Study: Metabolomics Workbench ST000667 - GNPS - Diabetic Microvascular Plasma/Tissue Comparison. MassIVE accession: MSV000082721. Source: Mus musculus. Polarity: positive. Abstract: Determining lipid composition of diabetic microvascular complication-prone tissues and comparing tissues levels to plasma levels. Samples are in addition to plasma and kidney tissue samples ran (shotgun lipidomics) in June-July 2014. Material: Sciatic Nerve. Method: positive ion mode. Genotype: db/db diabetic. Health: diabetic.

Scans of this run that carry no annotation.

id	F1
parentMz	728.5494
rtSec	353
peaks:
(146.9823 178)
(523.4698 338)
(545.4519 632)
(669.4444 1000)
$$$$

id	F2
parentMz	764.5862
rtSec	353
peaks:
(184.0740 189)
(579.5251 44)
(706.5346 1000)
(764.5844 154)
$$$$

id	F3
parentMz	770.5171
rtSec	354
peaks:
(184.0745 65)
(185.0772 10)
(265.2514 11)
(334.2726 39)
(337.2719 21)
(339.2888 235)
(383.2558 36)
(385.2742 174)
(386.2431 61)
(432.2516 29)
(506.2936 15)
(585.5054 17)
(585.5282 23)
(629.4694 14)
(629.4958 60)
(729.5160 29)
(766.3772 10)
(768.0738 18)
(770.5235 1000)
$$$$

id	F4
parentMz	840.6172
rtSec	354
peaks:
(184.0729 132)
(699.5215 190)
(782.5660 1000)
(840.6132 165)
$$$$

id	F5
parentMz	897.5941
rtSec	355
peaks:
(184.0733 225)
(703.5718 1000)
(782.5919 67)
$$$$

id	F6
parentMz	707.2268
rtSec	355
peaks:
(125.0003 56)
(184.0737 1000)
$$$$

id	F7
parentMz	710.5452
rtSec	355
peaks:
(124.9991 7)
(184.0726 161)
(185.0759 75)
(186.0773 87)
(187.0807 22)
(188.0866 7)
(707.5181 9)
(710.5473 1000)
$$$$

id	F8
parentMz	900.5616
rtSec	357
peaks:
(184.0732 128)
(706.5362 1000)
(869.3657 61)
(900.5645 256)
$$$$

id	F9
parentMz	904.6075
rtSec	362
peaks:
(341.3040 59)
(627.5328 1000)
(887.5616 149)
$$$$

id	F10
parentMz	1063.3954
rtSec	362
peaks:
(116.9682 45)
(195.0365 521)
(341.3046 84)
(627.5230 204)
(627.5510 90)
(1063.3988 1000)
$$$$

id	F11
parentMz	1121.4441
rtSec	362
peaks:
(184.0750 128)
(732.5576 273)
(734.5363 73)
(754.5243 740)
(754.5499 160)
(755.5355 1000)
(756.5315 185)
(827.7742 155)
$$$$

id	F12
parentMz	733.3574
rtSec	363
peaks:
(125.0005 52)
(184.0736 1000)
(185.0765 106)
$$$$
